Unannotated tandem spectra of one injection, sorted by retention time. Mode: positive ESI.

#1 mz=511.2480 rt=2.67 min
409.2373:4,
408.2357:24,
407.2314:100,
364.2063:3,
363.2042:12,
217.1301:6,
181.1057:3,
129.0752:3,
117.0755:2,
107.0550:2,
105.0758:3,
93.0742:2,
91.0593:4,
79.0579:2

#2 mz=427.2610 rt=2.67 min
427.2564:57,
409.2531:13,
362.0937:6,
347.8286:10,
330.8293:9,
311.3035:100,
300.2090:6,
288.0801:6,
284.0010:8,
259.1032:11,
247.1588:5,
235.9918:5,
197.1161:6,
156.0890:5,
150.0700:8,
112.0837:8,
77.0431:6,
70.0686:14

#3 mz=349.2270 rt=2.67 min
209.1401:37,
193.1065:47,
183.1239:35,
181.1082:100,
179.0906:39,
169.1086:54,
167.0922:83,
165.0759:52,
155.0908:95,
154.0810:34,
153.0748:64,
143.0896:51,
141.0742:77,
129.0747:71,
128.0667:61,
115.0595:36,
105.0753:48,
91.0580:65

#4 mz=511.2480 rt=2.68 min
409.2414:2,
408.2354:24,
407.2318:100,
364.2034:3,
363.2040:14,
241.0906:3,
217.1270:5,
213.0989:5,
145.1115:2,
117.0751:3,
107.0551:2,
105.0717:3,
91.0585:5

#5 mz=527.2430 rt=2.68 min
527.2417:10,
509.2368:12,
483.2559:16,
465.2322:16,
441.2447:19,
424.2295:20,
423.2250:100,
406.2183:11,
405.2130:30,
379.1971:37,
328.1690:28,
289.1134:16,
285.1378:11,
247.1010:22,
229.0910:55,
131.0891:9,
127.0063:9,
91.0588:12

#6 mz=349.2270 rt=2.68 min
209.1404:35,
195.1249:38,
193.1087:29,
181.1089:62,
179.0918:29,
169.1080:49,
167.0910:82,
166.0812:37,
165.0753:66,
155.0907:85,
154.0854:32,
153.0753:38,
141.0753:89,
131.0919:31,
129.0739:100,
128.0656:69,
115.0579:43,
91.0576:81

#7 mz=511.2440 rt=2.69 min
408.2331:26,
407.2314:100,
389.2193:2,
364.2093:2,
363.2047:14,
241.0924:4,
217.1255:3,
213.0950:4,
181.1059:3,
143.0887:4,
131.0907:3,
129.0713:3,
117.0739:2,
107.0529:2,
105.0751:3,
103.0574:2,
93.0750:2,
91.0578:4

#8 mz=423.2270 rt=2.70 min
423.2264:47,
362.2717:37,
362.0938:28,
321.0717:31,
319.2311:19,
303.1132:20,
270.9700:26,
259.1015:100,
252.9666:47,
240.1178:23,
233.1245:39,
215.0727:17,
205.9945:43,
183.1616:17,
110.0974:23,
110.0772:60,
95.0897:18,
93.0771:17

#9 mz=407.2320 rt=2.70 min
374.0982:100,
347.2585:22,
338.8501:24,
330.0410:28,
323.0604:27,
321.0662:39,
291.2032:44,
291.0072:97,
264.9917:28,
250.9913:28,
235.0232:23,
220.0236:42,
219.0117:72,
166.9906:31,
146.0803:21,
131.0866:25,
129.0760:43,
95.0907:28

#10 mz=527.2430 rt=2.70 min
465.2501:10,
441.2361:22,
424.2273:46,
423.2268:100,
405.2148:44,
397.2029:11,
390.0688:10,
379.1937:40,
328.1736:27,
289.1164:18,
285.1535:24,
284.1453:12,
271.1039:11,
247.1041:14,
229.0895:62,
159.1234:14,
93.0715:12,
91.0596:10

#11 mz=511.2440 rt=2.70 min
408.2388:22,
407.2324:100,
363.2039:10,
241.0912:3,
223.1517:3,
217.1298:7,
213.0990:2,
195.1229:3,
181.1132:2,
155.0906:4,
145.1071:2,
133.1057:2,
129.0735:7,
117.0775:6,
107.0921:4,
105.0746:4,
92.0624:3,
91.0576:3

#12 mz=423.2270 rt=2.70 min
423.2256:92,
408.2329:14,
362.0938:30,
321.0629:66,
306.0182:25,
273.1217:19,
259.1038:100,
243.1534:17,
233.1221:59,
213.0962:13,
199.0669:18,
198.9617:42,
171.1264:19,
170.0378:16,
163.0467:27,
156.0847:22,
110.0736:38,
103.0591:13

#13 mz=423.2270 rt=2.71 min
423.2329:60,
408.2396:7,
347.8457:7,
321.0657:12,
319.2281:9,
311.1659:8,
305.0957:11,
287.0734:9,
273.1170:9,
260.1122:25,
259.1045:100,
248.0424:6,
184.9467:8,
175.0806:10,
156.1493:8,
138.0229:6,
110.0738:7,
81.0707:6

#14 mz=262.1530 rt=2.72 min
262.1530:31,
248.1268:3,
247.1275:33,
246.1207:100,
233.1089:3,
232.1042:15,
206.0884:4,
203.1376:18,
202.1303:6,
188.1102:3,
187.1066:18,
186.0977:13,
173.0905:3,
172.0822:2,
147.0762:3,
146.1018:4,
146.0734:2,
144.0875:2

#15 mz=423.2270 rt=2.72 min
423.2260:87,
406.2711:8,
327.1582:6,
321.0601:20,
311.1637:11,
287.0748:7,
260.1081:7,
259.1022:100,
257.1256:12,
252.9691:7,
252.9558:8,
233.1209:10,
217.1166:8,
177.0845:6,
167.0910:6,
163.0354:6,
145.1078:8,
110.0708:6

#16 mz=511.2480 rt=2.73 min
409.2328:4,
408.2322:21,
407.2289:100,
363.2043:9,
241.0881:3,
217.1263:14,
206.1194:3,
205.0913:3,
196.1230:4,
142.0808:4,
133.0676:5,
131.0891:4,
129.0787:3,
119.0881:5,
117.0742:4,
105.0742:4,
95.0884:3,
91.0584:5

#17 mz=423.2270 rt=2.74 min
423.2255:92,
407.2262:3,
405.2287:3,
347.8365:3,
321.0594:3,
311.1687:3,
299.1700:5,
273.1171:6,
260.1043:11,
259.1022:100,
257.1259:10,
243.1414:3,
243.1045:4,
233.1231:2,
220.0090:4,
213.0920:2,
166.9804:2,
149.0651:2

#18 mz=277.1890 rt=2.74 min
236.1802:14,
235.1767:95,
219.1457:9,
217.1658:11,
180.1180:8,
179.1135:100,
163.0826:7,
159.0864:4,
149.9130:5,
133.9153:6,
132.9095:6,
131.0912:7,
129.0746:8,
123.0468:7,
117.0753:4,
115.0580:5,
107.0527:4,
91.0582:5

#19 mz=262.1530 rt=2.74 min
262.1520:31,
248.1283:2,
247.1267:36,
246.1213:100,
233.1075:3,
232.1053:13,
206.0907:4,
203.1373:17,
202.1299:4,
188.1122:3,
187.1056:17,
186.0978:12,
173.0893:3,
172.0802:3,
160.1181:2,
146.1016:5,
145.0725:3,
144.0874:3

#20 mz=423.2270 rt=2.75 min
423.2277:86,
321.0641:5,
311.1668:9,
260.1106:12,
259.1021:100,
257.1230:7,
252.9887:3,
243.1246:3,
243.1048:3,
241.0919:3,
229.1254:3,
215.1161:5,
175.0827:3,
147.0481:5,
136.0714:3,
110.0787:3,
105.0364:4,
91.0605:3

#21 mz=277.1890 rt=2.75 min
236.1808:18,
235.1768:100,
219.1474:16,
217.1669:9,
180.1156:12,
179.1134:94,
163.0798:6,
149.9120:6,
135.0850:4,
133.9174:7,
132.9095:5,
131.0898:6,
123.0490:10,
119.0914:5,
107.0533:5,
105.0751:4,
95.0529:4,
91.0585:9

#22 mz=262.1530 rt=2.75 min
262.1530:25,
248.1302:4,
247.1262:34,
246.1207:100,
232.1057:13,
206.0903:3,
205.0775:3,
204.1425:2,
203.1390:15,
202.1313:5,
188.1115:4,
187.1049:14,
186.0989:13,
172.0828:2,
147.0788:2,
146.1012:4,
146.0697:3,
145.0714:2

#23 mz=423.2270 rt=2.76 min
423.2254:86,
407.2267:2,
327.1461:2,
321.0587:3,
260.1049:13,
259.1018:100,
258.1269:2,
257.1229:9,
243.1079:6,
215.1121:5,
147.0477:4

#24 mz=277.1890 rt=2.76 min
236.1813:13,
235.1780:95,
219.1455:12,
217.1670:10,
180.1176:10,
179.1132:100,
167.9241:5,
163.0821:11,
159.0855:5,
149.9137:5,
133.9189:6,
132.9079:9,
131.0909:10,
129.0767:5,
123.0501:10,
107.0539:8,
105.0747:5,
91.0597:6

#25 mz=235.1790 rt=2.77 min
193.1068:15,
192.0966:30,
189.0793:23,
179.1146:18,
179.0879:37,
178.0832:90,
175.0595:17,
167.0926:38,
166.0799:27,
165.0766:100,
153.0788:21,
152.0675:68,
132.9118:28,
129.0783:16,
128.0683:29,
118.0674:15,
103.0526:19,
79.0587:17

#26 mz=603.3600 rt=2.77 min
603.3542:16,
585.3431:8,
512.3013:4,
511.2901:11,
422.2430:6,
381.2327:20,
380.2307:100,
378.2534:5,
347.2055:3,
330.1732:6,
289.1714:6,
288.1678:30,
286.1910:5,
270.1508:3,
266.1584:2,
205.1084:3,
204.1071:13,
164.1131:2

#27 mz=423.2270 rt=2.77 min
423.2280:80,
311.1643:3,
260.1067:13,
259.1037:100,
257.1229:6,
243.1131:3,
243.0912:3,
241.0962:3,
215.1081:6,
175.0793:2,
163.0438:3,
148.0566:3

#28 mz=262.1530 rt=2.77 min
262.1520:34,
248.1280:4,
247.1263:35,
246.1207:100,
232.1052:18,
206.0871:5,
205.0796:3,
203.1375:17,
202.1293:5,
188.1136:4,
187.1039:15,
186.0978:13,
173.0872:3,
146.1024:4,
145.0942:3,
144.0826:2,
131.0817:2,
129.0724:2

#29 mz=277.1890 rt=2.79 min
236.1795:10,
235.1781:100,
219.1428:10,
218.9224:8,
217.1643:10,
180.1187:11,
179.1132:93,
167.9229:9,
163.0818:12,
151.9283:10,
150.9203:19,
149.9130:17,
135.0862:7,
133.9182:37,
132.9093:19,
123.0464:11,
116.0671:7,
91.0589:10

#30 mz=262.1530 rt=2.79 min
262.1539:28,
248.1272:6,
247.1273:36,
246.1202:100,
232.1050:11,
206.0896:5,
205.0831:3,
204.1399:3,
203.1482:6,
203.1344:13,
188.1116:9,
187.1031:15,
186.0987:14,
172.0845:4,
146.1020:6,
145.0964:3,
145.0724:4,
120.0879:3

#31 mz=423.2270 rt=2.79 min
423.2283:70,
361.2249:3,
311.1743:5,
299.1765:5,
295.1737:3,
275.1371:3,
260.1073:14,
259.1035:100,
257.1226:5,
243.1001:5,
241.0871:2,
215.1141:3,
215.0763:3,
189.0630:5,
175.0787:5,
149.0625:2,
148.0537:2,
147.0475:6

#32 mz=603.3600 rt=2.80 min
603.3585:14,
585.3468:4,
512.2908:2,
511.2968:7,
422.2409:5,
382.2316:2,
381.2347:21,
380.2318:100,
378.2482:2,
330.1751:7,
289.1692:3,
288.1682:24,
286.1882:2,
204.1065:8,
186.0941:2

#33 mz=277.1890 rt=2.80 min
236.1809:19,
235.1795:82,
217.1641:9,
201.0537:11,
180.1178:13,
179.1128:100,
167.9267:22,
151.9283:23,
150.9191:28,
149.9138:33,
133.9245:12,
133.9143:43,
132.9085:45,
131.0930:15,
129.0726:11,
123.0481:21,
107.0521:11,
91.0599:15

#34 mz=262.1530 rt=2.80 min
262.1499:20,
248.1354:6,
247.1261:46,
246.1214:100,
232.1029:24,
203.1382:25,
188.1077:4,
187.1061:16,
186.0987:29,
173.0940:3,
172.0790:5,
165.0813:3,
160.0822:3,
146.1065:5,
145.0688:7,
144.0928:8,
128.0669:3,
106.0714:3

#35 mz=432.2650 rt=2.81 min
298.1423:65,
233.1427:49,
209.1338:56,
193.1084:89,
188.1110:58,
182.1165:78,
179.0943:62,
174.0937:48,
169.1058:77,
167.0894:52,
165.0793:50,
141.0792:49,
136.1156:44,
129.0770:61,
128.0627:100,
122.0649:59,
91.0577:78,
77.0438:54

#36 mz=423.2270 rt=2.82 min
423.2281:84,
389.0936:3,
321.0598:4,
309.2104:3,
297.1676:3,
290.9992:4,
260.1007:10,
259.1046:100,
257.1217:3,
254.2506:3,
243.1091:5,
241.0846:3,
215.1138:5,
215.0668:3,
175.0814:4,
163.0418:4,
161.0998:3,
153.0769:3

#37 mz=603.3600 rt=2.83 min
603.3566:19,
585.3457:5,
512.2977:2,
511.2897:11,
493.2834:3,
422.2440:5,
382.2390:3,
381.2325:21,
380.2288:100,
378.2519:5,
330.1763:7,
289.1736:3,
288.1659:30,
286.1847:3,
246.1166:2,
204.1066:13

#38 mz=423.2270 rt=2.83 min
423.2270:55,
389.1162:6,
388.1105:20,
327.1722:5,
323.2449:4,
321.0634:6,
319.0369:5,
291.0071:7,
275.1332:5,
273.1166:6,
260.1084:22,
259.1034:100,
245.1185:4,
241.0938:9,
149.0616:4,
147.0493:4,
93.0728:4,
91.0557:4

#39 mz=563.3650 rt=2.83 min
251.1492:51,
223.1549:52,
209.1388:54,
182.1220:100,
181.1064:65,
174.0981:64,
169.1058:46,
160.0830:47,
157.1065:45,
145.1061:70,
143.0901:92,
136.1180:48,
131.0904:58,
122.0654:42,
121.0696:41,
119.0899:43,
105.0743:67,
91.0591:45

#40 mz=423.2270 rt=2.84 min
423.2246:100,
388.1408:12,
388.1094:13,
321.8788:5,
321.0635:8,
291.0145:5,
290.9998:14,
285.1845:6,
275.1349:26,
260.1041:19,
259.1008:85,
219.0135:4,
201.0942:6,
163.0412:8,
149.0624:5,
146.0605:6,
133.0695:5,
123.0810:4

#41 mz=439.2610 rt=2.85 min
439.2589:100,
421.2371:14,
403.2347:13,
377.2468:11,
327.2047:12,
310.0729:9,
260.1100:18,
259.1035:53,
205.0888:16,
190.1290:9,
149.0611:12,
142.0835:10,
135.0851:19,
117.0653:14,
112.0845:9,
108.0896:10,
95.0873:9,
70.0648:27

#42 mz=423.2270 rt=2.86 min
423.2276:100,
389.1180:13,
388.1081:37,
332.0374:10,
304.0048:12,
299.1701:12,
293.0056:14,
291.0075:18,
268.2135:10,
259.1038:84,
190.1013:27,
169.1110:11,
163.0399:10,
157.1064:9,
150.0638:14,
136.0838:10,
129.0753:13,
91.0611:23

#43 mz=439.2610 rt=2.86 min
439.2582:97,
421.2428:19,
378.3158:8,
377.2574:8,
360.8367:8,
310.0986:8,
260.1454:9,
260.1112:12,
259.1036:100,
245.1503:8,
245.1150:9,
241.0950:9,
231.1088:8,
217.0950:10,
163.0804:7,
149.0681:8,
112.0807:7,
79.0584:8

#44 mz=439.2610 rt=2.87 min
439.2604:100,
422.2493:9,
421.2524:15,
327.2014:9,
260.1481:5,
260.1053:13,
259.1381:9,
259.1033:77,
245.1632:5,
245.1236:16,
231.1466:6,
231.1007:5,
195.0157:7,
188.0793:11,
149.0629:16,
134.0385:5,
133.0787:5,
93.0366:6

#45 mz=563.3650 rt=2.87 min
251.1518:61,
234.1228:56,
223.1552:58,
209.1404:61,
183.1206:63,
182.1225:100,
174.0976:58,
167.0890:57,
155.0918:60,
145.1075:74,
143.0910:64,
136.1178:58,
131.0899:54,
128.0658:57,
119.0906:62,
117.0746:58,
105.0746:69,
91.0580:51

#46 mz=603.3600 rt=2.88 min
603.3563:15,
585.3522:4,
512.2968:2,
511.2966:10,
422.2462:6,
382.2455:5,
381.2343:15,
380.2317:100,
378.2553:4,
330.1793:11,
288.1661:27,
286.1865:5,
204.1079:10,
110.0763:6

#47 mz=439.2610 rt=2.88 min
439.2576:100,
421.2481:15,
403.2263:6,
385.2253:4,
327.2027:3,
273.1503:4,
260.1077:7,
259.1447:5,
259.1039:57,
245.1291:4,
231.1420:3,
217.1288:4,
215.7881:6,
213.0936:4,
163.0415:6,
149.0609:15,
147.0477:4,
105.0767:3

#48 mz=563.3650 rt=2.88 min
251.1520:45,
223.1550:35,
182.1236:100,
181.1063:40,
179.0910:32,
174.1003:33,
157.1071:33,
155.0923:42,
145.1062:65,
143.0909:61,
136.1176:48,
131.0902:40,
129.0734:42,
122.0655:35,
119.0905:54,
108.0857:33,
105.0745:50,
91.0585:45

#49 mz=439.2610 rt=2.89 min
439.2595:100,
421.2436:14,
261.1185:5,
260.1526:6,
260.1119:13,
259.1390:4,
259.1028:85,
246.1276:7,
245.1286:9,
231.1341:5,
227.1263:5,
213.1006:9,
191.1057:5,
163.0442:9,
149.0627:9,
135.0840:7,
120.0606:4,
95.0120:5

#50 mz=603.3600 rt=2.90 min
603.3596:21,
586.3321:3,
585.3355:4,
512.2930:4,
511.2940:14,
423.2479:3,
422.2418:7,
382.2452:7,
381.2327:21,
380.2314:100,
378.2573:5,
330.1794:10,
289.1717:6,
288.1663:25,
286.1830:3,
204.1075:15,
129.0730:2,
110.0769:4

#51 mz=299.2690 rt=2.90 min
269.1170:17,
200.1174:22,
187.1069:66,
186.0965:55,
174.0949:14,
172.0821:26,
145.0751:14,
109.1111:15,
107.0886:14,
97.1056:22,
95.0896:100,
91.0581:14,
83.0929:21,
83.0544:12,
81.0741:69,
71.0895:16,
69.0719:20,
67.0583:48

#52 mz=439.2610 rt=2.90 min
439.2579:100,
422.2523:7,
421.2550:10,
403.2459:4,
379.2273:4,
327.2001:8,
313.1912:5,
260.1423:4,
260.1075:12,
259.1029:66,
246.1284:7,
245.1237:7,
235.0025:6,
219.0883:5,
197.1326:4,
195.0637:4,
149.0623:9,
135.0825:5

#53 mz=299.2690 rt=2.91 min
254.1009:11,
200.1185:14,
187.1148:19,
187.1007:24,
186.1004:35,
181.0916:15,
173.0907:17,
172.0845:19,
145.0684:12,
109.1050:28,
97.0653:11,
96.0909:11,
95.0904:100,
85.1077:16,
83.0918:12,
81.0731:58,
79.0579:19,
67.0591:14

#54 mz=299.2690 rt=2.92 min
200.1230:9,
200.1101:15,
188.1119:8,
187.1066:69,
186.0967:100,
172.0829:16,
123.0953:10,
119.0859:15,
109.1069:13,
105.0740:10,
95.0905:45,
93.0687:8,
83.0898:13,
81.0753:52,
79.0587:18,
71.0882:11,
67.0586:10,
55.0561:8

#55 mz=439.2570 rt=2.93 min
439.2582:100,
422.2653:12,
421.2581:6,
327.2007:8,
325.2195:7,
307.2191:7,
261.1109:12,
260.1118:6,
259.1005:75,
251.9539:7,
246.1566:12,
220.1176:7,
163.0743:9,
149.0623:20,
142.0884:6,
134.0395:9,
125.0431:5,
93.0749:6

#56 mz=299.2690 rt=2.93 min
254.1080:11,
241.0978:10,
239.0961:10,
231.0924:10,
200.1139:36,
187.1074:100,
186.0989:76,
173.0903:18,
172.0802:19,
144.0630:11,
139.0434:10,
130.0723:9,
109.1048:16,
98.0612:12,
95.0898:58,
81.0744:36,
79.0591:14,
77.0433:9

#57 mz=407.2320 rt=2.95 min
374.0618:100,
345.0133:16,
292.9819:41,
291.9849:23,
260.0466:13,
259.1755:23,
251.9537:18,
250.9453:14,
240.1477:15,
198.1585:13,
183.1032:24,
169.9797:25,
167.0907:14,
159.1099:13,
144.0053:17,
141.9850:12,
110.1033:13,
107.0555:16

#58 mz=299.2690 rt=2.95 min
299.2679:14,
281.1105:16,
269.1089:18,
212.0806:18,
200.1178:41,
187.1058:100,
186.0971:98,
181.0957:24,
172.0829:65,
171.0770:13,
154.0768:19,
115.0565:14,
109.1067:27,
95.0897:73,
95.0468:21,
81.0697:24,
79.0585:13,
69.0764:21

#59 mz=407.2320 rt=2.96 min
374.0539:100,
332.0077:33,
330.0052:15,
318.9955:18,
318.0011:34,
305.9916:16,
292.9860:50,
291.9759:47,
254.0078:15,
232.0024:18,
223.9640:17,
220.9944:16,
217.1358:15,
208.9944:16,
205.0805:21,
193.1002:16,
192.9981:14,
148.0277:16

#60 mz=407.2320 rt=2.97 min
374.0593:100,
332.0121:6,
318.0004:19,
307.0472:14,
292.9797:35,
291.9739:10,
281.1740:7,
278.0094:7,
262.9694:9,
252.9662:9,
250.9586:15,
246.0384:7,
233.0079:8,
223.9618:25,
211.1150:7,
169.9749:7,
168.9732:6,
81.0754:7
